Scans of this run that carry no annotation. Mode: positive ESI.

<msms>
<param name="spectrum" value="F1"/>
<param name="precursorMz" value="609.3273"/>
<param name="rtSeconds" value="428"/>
<mass>246.1808 254.1492 298.1766 330.1404 363.1299 364.1390 365.1372 391.1821 417.1596 418.1631 419.1694 591.3063 592.3017 607.3393</mass>
<ab>15 32 84 18 20 43 22 19 100 48 18 40 15 16</ab>
</msms>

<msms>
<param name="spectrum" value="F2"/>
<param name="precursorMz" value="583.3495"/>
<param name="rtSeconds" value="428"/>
<mass>109.1023 117.0690 119.0869 133.1003 175.1460 246.1882 260.2014 278.1571 279.1916 290.1573 293.1778 383.2214 569.3217 570.3242</mass>
<ab>12 20 10 19 18 8 10 35 8 9 8 9 100 22</ab>
</msms>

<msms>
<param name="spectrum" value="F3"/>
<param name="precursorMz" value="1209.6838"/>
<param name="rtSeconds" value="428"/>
<mass>181.1227 241.0722 301.1660 383.7625 569.5840 609.3155 610.3158 611.3119 623.3311 624.3356 624.4073 625.3312 626.3202 1188.6403</mass>
<ab>7 6 5 10 6 58 31 14 100 49 6 34 9 6</ab>
</msms>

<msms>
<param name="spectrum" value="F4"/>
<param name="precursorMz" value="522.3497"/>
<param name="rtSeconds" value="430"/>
<mass>127.1098 155.1085 163.1446 185.0461 195.0603 263.1314 280.1511 280.1911 291.1267 309.2075 406.2916 424.2379 448.3016 519.3025</mass>
<ab>46 50 46 48 48 57 53 63 49 50 100 47 75 80</ab>
</msms>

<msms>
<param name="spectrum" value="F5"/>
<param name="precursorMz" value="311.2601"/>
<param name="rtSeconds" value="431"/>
<mass>123.1204 131.9823 147.1160 154.0222 161.0666 203.1594 263.8777 268.1627 268.2996 280.2477 296.2911 296.9181 299.1894 309.1279</mass>
<ab>47 49 47 50 61 45 43 51 43 62 100 59 47 78</ab>
</msms>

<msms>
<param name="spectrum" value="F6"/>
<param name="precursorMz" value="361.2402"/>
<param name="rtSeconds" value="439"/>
<mass>105.0676 167.0959 233.1550 234.1622 235.1281 274.1885 281.2448 286.3136 306.1352 315.1898 328.2620 329.2672 343.2238 359.2215</mass>
<ab>15 10 11 11 54 99 12 12 10 23 100 47 15 17</ab>
</msms>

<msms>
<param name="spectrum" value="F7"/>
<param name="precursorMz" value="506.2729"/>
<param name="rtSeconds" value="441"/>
<mass>129.0650 164.1052 177.1639 192.1033 193.0980 232.1424 240.0969 259.1177 268.0846 361.2840 364.1915 503.3296 503.8785 504.3202</mass>
<ab>38 100 37 63 41 49 39 41 38 37 44 44 40 82</ab>
</msms>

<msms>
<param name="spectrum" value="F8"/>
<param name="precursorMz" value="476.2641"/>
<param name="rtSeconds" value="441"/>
<mass>144.0924 207.1718 214.0739 293.2122 293.2599 351.1493 365.9103 419.2188 436.3142 455.3032 460.2899 474.2722 476.2607</mass>
<ab>5 5 5 5 4 5 5 5 4 7 4 100 45</ab>
</msms>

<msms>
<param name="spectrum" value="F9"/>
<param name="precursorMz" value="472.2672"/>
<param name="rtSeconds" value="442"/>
<mass>103.0521 105.0724 122.0935 168.0569 173.0807 177.0897 181.0822 182.0799 247.1674 261.1111 325.2865 331.2292 370.1409 469.3655</mass>
<ab>78 78 88 100 73 80 73 75 80 71 76 80 80 83</ab>
</msms>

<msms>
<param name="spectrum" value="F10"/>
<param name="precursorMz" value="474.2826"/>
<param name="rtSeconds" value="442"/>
<mass>121.1014 149.0633 187.7853 308.3296 313.7704 324.2931 349.1381 352.2793 414.2455 441.2611 441.3423 456.2960 471.2723 472.2610</mass>
<ab>43 55 45 46 43 87 47 93 72 45 53 50 60 100</ab>
</msms>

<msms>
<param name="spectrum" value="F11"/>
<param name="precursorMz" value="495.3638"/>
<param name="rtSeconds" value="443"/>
<mass>177.0870 193.1220 196.1208 208.0739 221.1258 231.1276 354.2741 364.1572 371.0680 409.3746 420.2585 436.2761 493.1245 493.3329</mass>
<ab>80 81 93 94 81 81 80 89 100 91 80 87 83 85</ab>
</msms>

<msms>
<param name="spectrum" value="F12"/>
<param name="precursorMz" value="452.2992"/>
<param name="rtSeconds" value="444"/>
<mass>122.1089 131.0853 132.0808 133.1006 168.0565 169.0419 171.0368 186.1417 305.1508 319.1275 332.2480 420.2626 421.2657 422.2639</mass>
<ab>10 10 10 14 61 73 21 10 10 16 12 100 38 35</ab>
</msms>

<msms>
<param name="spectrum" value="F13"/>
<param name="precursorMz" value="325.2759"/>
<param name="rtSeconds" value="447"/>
<mass>133.9655 135.0782 178.0528 215.1152 221.1381 238.0509 250.1180 277.1747 279.1052 285.2760 294.2795 295.2841 313.1685 318.1722</mass>
<ab>22 29 19 22 19 25 22 26 21 29 100 34 22 22</ab>
</msms>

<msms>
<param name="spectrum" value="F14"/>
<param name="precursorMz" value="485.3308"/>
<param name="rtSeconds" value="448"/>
<mass>109.1008 159.0764 203.1794 215.1382 226.0154 279.1910 280.1932 310.1147 313.2596 329.2147 398.1371 419.2638 482.2837 483.2754</mass>
<ab>11 12 13 11 12 100 29 11 11 19 11 13 13 12</ab>
</msms>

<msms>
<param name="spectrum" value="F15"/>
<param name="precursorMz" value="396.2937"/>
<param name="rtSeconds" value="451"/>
<mass>111.0806 125.1006 161.1274 194.8326 225.1636 249.1241 279.2038 289.9633 328.0748 353.2376 354.1922 371.9508 375.3017 381.2942</mass>
<ab>71 67 74 74 93 80 65 88 67 100 80 72 67 71</ab>
</msms>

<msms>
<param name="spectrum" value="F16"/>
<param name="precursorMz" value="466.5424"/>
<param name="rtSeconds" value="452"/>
<mass>137.1027 146.1184 147.1210 153.0852 161.1274 201.0404 291.1983 297.1758 337.2662 383.1892 421.2224 434.2711 442.8112 463.3079</mass>
<ab>47 40 39 40 42 46 41 61 62 41 100 47 43 44</ab>
</msms>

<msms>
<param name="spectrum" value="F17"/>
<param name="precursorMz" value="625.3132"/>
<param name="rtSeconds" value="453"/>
<mass>189.1790 197.1117 252.2153 270.1875 289.2045 311.1647 417.2531 424.9021 478.2230 537.7083 561.9518 569.2888 622.3362 623.3743</mass>
<ab>38 42 36 38 39 39 36 45 48 37 36 39 53 100</ab>
</msms>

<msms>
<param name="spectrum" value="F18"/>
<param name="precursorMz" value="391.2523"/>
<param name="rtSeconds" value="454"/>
<mass>135.1128 213.1694 248.1610 262.1758 279.1840 307.0346 325.2724 329.1607 349.2612 350.2997 369.1653 389.1721 389.2177 389.2552</mass>
<ab>57 52 62 57 74 53 100 51 59 51 51 87 66 59</ab>
</msms>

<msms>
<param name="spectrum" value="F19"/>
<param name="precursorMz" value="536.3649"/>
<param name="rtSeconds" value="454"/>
<mass>190.1246 261.1370 263.1353 279.1886 296.1130 352.1498 406.2847 407.2978 517.2234 518.2135 533.3328 534.2603 534.3015 534.4550</mass>
<ab>35 36 37 100 35 40 51 48 56 41 56 51 43 35</ab>
</msms>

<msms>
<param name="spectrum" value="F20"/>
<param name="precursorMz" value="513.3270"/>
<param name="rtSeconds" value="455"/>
<mass>113.0590 235.0916 239.1266 261.0019 263.8683 288.9271 334.2610 341.2068 375.6873 447.2775 472.2982 482.3490 493.2974 497.2528</mass>
<ab>10 100 10 9 9 10 9 9 10 16 10 13 9 9</ab>
</msms>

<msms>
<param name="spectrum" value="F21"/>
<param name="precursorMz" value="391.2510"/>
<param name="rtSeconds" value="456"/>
<mass>193.0749 233.2200 249.1299 262.1787 285.1701 305.2337 331.1782 337.0901 351.1435 368.1291 371.2327 389.1825 389.2324 389.2669</mass>
<ab>93 79 66 86 77 68 87 77 70 77 66 75 100 66</ab>
</msms>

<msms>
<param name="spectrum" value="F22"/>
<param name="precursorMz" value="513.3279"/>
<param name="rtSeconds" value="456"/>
<mass>157.0079 191.9179 194.1205 235.0926 235.1270 236.0942 265.1432 277.1806 316.1792 375.3203 469.2788 482.3461 496.3676 510.7908</mass>
<ab>9 8 8 100 9 21 8 8 9 11 9 9 10 9</ab>
</msms>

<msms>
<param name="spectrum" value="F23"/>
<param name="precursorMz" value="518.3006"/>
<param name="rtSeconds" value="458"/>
<mass>207.1670 214.1117 253.0565 329.1710 347.1772 353.1773 401.2086 470.5605 483.3072 490.8332 496.4005 499.2559 515.3295 516.3043</mass>
<ab>60 41 40 100 42 45 41 41 88 53 47 44 68 43</ab>
</msms>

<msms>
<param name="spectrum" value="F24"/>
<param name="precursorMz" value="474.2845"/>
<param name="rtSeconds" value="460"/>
<mass>474.2750</mass>
<ab>100</ab>
</msms>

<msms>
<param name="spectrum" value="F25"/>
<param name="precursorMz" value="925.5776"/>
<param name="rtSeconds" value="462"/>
<mass>474.2726 475.2759 476.2704 477.2721</mass>
<ab>100 28 32 7</ab>
</msms>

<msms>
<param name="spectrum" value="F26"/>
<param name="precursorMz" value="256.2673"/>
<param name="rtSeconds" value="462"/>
<mass>95.0820 97.8736 102.1005 116.1095 119.0815 123.1135 124.9934 147.1084 149.1310 179.1453 189.1562 215.1990 239.1167 241.1368</mass>
<ab>92 72 65 100 86 65 69 69 68 71 65 66 86 75</ab>
</msms>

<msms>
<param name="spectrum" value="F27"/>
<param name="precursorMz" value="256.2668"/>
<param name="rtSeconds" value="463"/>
<mass>95.0861 98.0018 102.0907 103.0704 107.0833 127.0740 138.1628 175.1431 177.9038 179.1777 189.1635 207.1721 229.1320 242.0470</mass>
<ab>46 40 82 44 67 48 52 44 40 40 66 100 47 50</ab>
</msms>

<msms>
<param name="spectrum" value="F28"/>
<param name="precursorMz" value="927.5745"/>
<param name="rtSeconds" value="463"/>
<mass>474.2727 475.2761 476.2708 477.2718</mass>
<ab>100 39 45 10</ab>
</msms>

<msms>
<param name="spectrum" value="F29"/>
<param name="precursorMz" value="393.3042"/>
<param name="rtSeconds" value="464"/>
<mass>105.0703 107.0133 109.1091 127.1053 168.9483 186.0711 211.0763 325.2701 326.2755 327.2747 333.2744 353.2074 391.2117 391.3238</mass>
<ab>21 21 21 21 22 20 21 100 24 28 47 20 29 23</ab>
</msms>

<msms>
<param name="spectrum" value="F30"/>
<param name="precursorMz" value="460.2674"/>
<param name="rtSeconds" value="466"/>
<mass>158.0599 168.1166 169.0403 177.1534 263.1381 265.9675 272.9919 303.1375 310.1709 325.2704 363.2845 393.3109 402.2063 443.2090</mass>
<ab>43 42 45 40 41 45 41 53 41 100 42 43 40 41</ab>
</msms>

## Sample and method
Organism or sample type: Cyanobacteria
Acquired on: maXis
Study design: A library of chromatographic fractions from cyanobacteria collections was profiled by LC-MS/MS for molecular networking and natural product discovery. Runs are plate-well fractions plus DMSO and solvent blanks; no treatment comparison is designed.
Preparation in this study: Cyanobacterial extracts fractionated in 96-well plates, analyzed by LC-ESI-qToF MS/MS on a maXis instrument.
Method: LC-ESI-qToF MS/MS, maXis
Data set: Cyanobacteria
Repository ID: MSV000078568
